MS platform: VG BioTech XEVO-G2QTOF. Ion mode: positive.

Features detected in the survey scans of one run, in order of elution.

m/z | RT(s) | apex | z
142.960 | 4 | 3.3e2 | -
159.970 | 4 | 4.4e2 | -
117.934 | 5 | 3.5e2 | -
182.985 | 5 | 5.6e2 | -
159.967 | 6 | 3.4e2 | -
143.958 | 6 | 3.8e2 | -
142.963 | 6 | 3.0e2 | -
107.952 | 7 | 3.3e2 | -
145.931 | 7 | 2.8e2 | -
184.984 | 8 | 2.8e2 | -
145.930 | 8 | 3.2e2 | -
97.967 | 9 | 3.3e2 | -
107.950 | 9 | 3.0e2 | -
143.958 | 10 | 3.8e2 | -
159.966 | 10 | 3.1e2 | -
117.934 | 11 | 4.0e2 | -
145.928 | 12 | 3.0e2 | -
113.963 | 12 | 5.3e2 | -
159.970 | 13 | 3.7e2 | -
128.949 | 13 | 7.4e2 | -
159.966 | 13 | 3.9e2 | -
139.961 | 13 | 3.2e2 | -
143.959 | 15 | 4.2e2 | -
145.929 | 15 | 3.1e2 | -
182.983 | 16 | 4.6e2 | -
163.943 | 16 | 3.5e2 | -
117.936 | 16 | 3.3e2 | -
159.968 | 18 | 3.6e2 | -
128.946 | 18 | 3.2e2 | 1
186.964 | 19 | 3.3e2 | -
118.940 | 20 | 4.1e2 | -
118.943 | 20 | 4.2e2 | -
143.960 | 20 | 2.8e2 | -
159.968 | 20 | 4.7e2 | -
117.936 | 20 | 3.2e2 | -
145.931 | 22 | 3.1e2 | -
182.986 | 22 | 5.2e2 | -
143.960 | 24 | 3.5e2 | -
142.961 | 24 | 2.9e2 | -
118.942 | 25 | 3.7e2 | -
130.961 | 25 | 3.5e2 | -
143.957 | 25 | 3.1e2 | -
182.985 | 25 | 4.7e2 | -
159.968 | 25 | 3.3e2 | -
145.931 | 25 | 3.3e2 | -
159.965 | 26 | 3.6e2 | -
139.964 | 27 | 3.0e2 | -
135.941 | 27 | 5.8e2 | -
163.941 | 27 | 3.8e2 | -
117.934 | 28 | 3.8e2 | -
128.947 | 28 | 3.7e2 | -
145.929 | 28 | 4.1e2 | -
159.969 | 29 | 3.2e2 | -
113.962 | 29 | 3.8e2 | -
118.942 | 30 | 5.4e2 | -
182.989 | 30 | 4.1e2 | -
117.935 | 30 | 3.4e2 | -
142.961 | 30 | 3.3e2 | -
159.967 | 31 | 4.1e2 | -
159.971 | 31 | 2.8e2 | -
182.985 | 32 | 5.0e2 | -
186.959 | 32 | 5.8e2 | 1
128.947 | 32 | 5.2e2 | 1
143.959 | 33 | 4.0e2 | -
113.964 | 34 | 5.2e2 | -
182.961 | 34 | 3.3e2 | -
163.940 | 35 | 4.2e2 | -
117.936 | 36 | 3.0e2 | -
128.947 | 36 | 4.6e2 | -
159.965 | 36 | 3.0e2 | -
145.929 | 37 | 3.2e2 | -
117.934 | 37 | 3.8e2 | -
184.987 | 37 | 3.2e2 | -
163.939 | 38 | 4.2e2 | -
182.986 | 38 | 5.6e2 | -
143.959 | 39 | 4.2e2 | -
159.967 | 39 | 4.1e2 | -
118.944 | 39 | 4.4e2 | -
117.934 | 40 | 2.9e2 | -
182.985 | 41 | 4.7e2 | -
117.936 | 41 | 3.8e2 | -
68.981 | 42 | 3.3e2 | -
232.923 | 42 | 2.8e2 | -
226.990 | 42 | 2.8e2 | -
231.920 | 43 | 3.3e2 | -
413.864 | 43 | 3.1e2 | -
385.918 | 43 | 3.1e2 | -
450.912 | 43 | 2.9e2 | -
498.903 | 43 | 5.3e2 | -
272.942 | 43 | 4.3e2 | -
411.934 | 43 | 4.0e2 | -
497.912 | 43 | 3.8e2 | -
314.955 | 43 | 7.4e2 | -
582.895 | 43 | 5.1e2 | -
315.959 | 43 | 3.0e2 | -
204.968 | 44 | 5.4e2 | -
298.937 | 44 | 4.6e2 | -
415.871 | 44 | 4.0e2 | -
469.919 | 44 | 3.3e2 | -
315.949 | 44 | 3.2e2 | -
287.962 | 44 | 4.7e2 | -
468.915 | 44 | 4.6e2 | -
611.904 | 44 | 3.7e2 | -
610.906 | 44 | 3.3e2 | -
470.906 | 44 | 2.9e2 | -
499.911 | 44 | 2.9e2 | -
496.908 | 44 | 7.4e2 | -
386.931 | 44 | 6.7e2 | -
414.871 | 44 | 4.8e2 | -
240.956 | 44 | 4.8e2 | -
610.898 | 44 | 3.9e2 | -
141.959 | 44 | 3.5e2 | -
227.986 | 44 | 6.9e2 | -
297.943 | 44 | 5.7e2 | -
243.003 | 44 | 5.7e2 | -
160.992 | 44 | 4.8e2 | -
585.893 | 44 | 3.8e2 | -
698.867 | 44 | 3.8e2 | -
413.870 | 44 | 7.0e2 | 1
228.969 | 44 | 6.4e2 | -
131.021 | 44 | 3.0e2 | -
469.910 | 44 | 2.9e2 | -
355.930 | 44 | 5.3e2 | -
413.879 | 44 | 5.0e2 | -
582.885 | 44 | 4.3e2 | -
500.907 | 44 | 4.2e2 | -
614.893 | 44 | 3.8e2 | -
470.922 | 44 | 3.6e2 | -
255.941 | 44 | 3.0e2 | -
527.896 | 44 | 6.5e2 | -
610.885 | 44 | 6.3e2 | -
451.914 | 44 | 4.5e2 | -
74.032 | 44 | 3.6e2 | -
699.878 | 44 | 3.1e2 | -
186.963 | 44 | 3.1e2 | -
527.907 | 44 | 5.5e2 | -
869.851 | 44 | 4.6e2 | -
644.892 | 44 | 4.2e2 | -
414.921 | 44 | 3.2e2 | -
468.906 | 44 | 3.0e2 | -
451.905 | 45 | 6.9e2 | -
356.930 | 45 | 5.5e2 | -
583.901 | 45 | 4.0e2 | -
869.842 | 45 | 3.4e2 | -
100.024 | 45 | 3.2e2 | -
497.910 | 45 | 7.2e2 | -
66.019 | 45 | 5.6e2 | -
754.862 | 45 | 5.3e2 | -
242.999 | 45 | 5.0e2 | -
337.970 | 45 | 3.7e2 | -
756.875 | 45 | 3.2e2 | -
69.983 | 45 | 2.9e2 | -
265.021 | 45 | 6.8e2 | -
288.958 | 45 | 6.6e2 | 1
271.949 | 45 | 6.2e2 | -
413.925 | 45 | 5.9e2 | -
354.940 | 45 | 5.5e2 | -
316.951 | 45 | 4.4e2 | -
585.882 | 45 | 3.6e2 | -
726.875 | 45 | 3.4e2 | -
812.857 | 45 | 3.1e2 | 1
254.941 | 45 | 2.9e2 | -
610.893 | 45 | 7.5e2 | -
314.954 | 45 | 7.3e2 | -
219.984 | 45 | 7.2e2 | -
298.943 | 45 | 6.6e2 | 1
468.913 | 45 | 6.3e2 | -
146.164 | 45 | 4.8e2 | -
753.868 | 45 | 4.1e2 | -
528.901 | 45 | 4.1e2 | -
696.873 | 45 | 3.5e2 | -
870.846 | 45 | 3.3e2 | 1
697.891 | 45 | 3.2e2 | -
265.010 | 45 | 3.2e2 | -
74.530 | 45 | 3.2e2 | -
584.894 | 45 | 7.4e2 | -
582.897 | 45 | 7.0e2 | -
106.004 | 45 | 6.0e2 | -
113.008 | 45 | 4.8e2 | -
453.913 | 45 | 4.1e2 | -
727.872 | 45 | 4.1e2 | -
243.999 | 45 | 6.6e2 | -
470.922 | 45 | 3.5e2 | -
423.957 | 45 | 3.5e2 | -
160.997 | 45 | 3.0e2 | -
286.968 | 45 | 5.4e2 | -
356.924 | 45 | 4.8e2 | 1
186.957 | 45 | 4.2e2 | -
316.960 | 45 | 3.9e2 | -
497.900 | 45 | 3.5e2 | -
454.901 | 45 | 3.2e2 | -
227.997 | 45 | 3.1e2 | -
450.911 | 45 | 6.1e2 | -
287.958 | 45 | 5.2e2 | -
240.953 | 45 | 5.0e2 | -
356.934 | 45 | 4.5e2 | -
755.878 | 45 | 3.7e2 | 1
272.942 | 45 | 3.5e2 | -
141.958 | 45 | 3.2e2 | -
385.939 | 46 | 6.9e2 | -
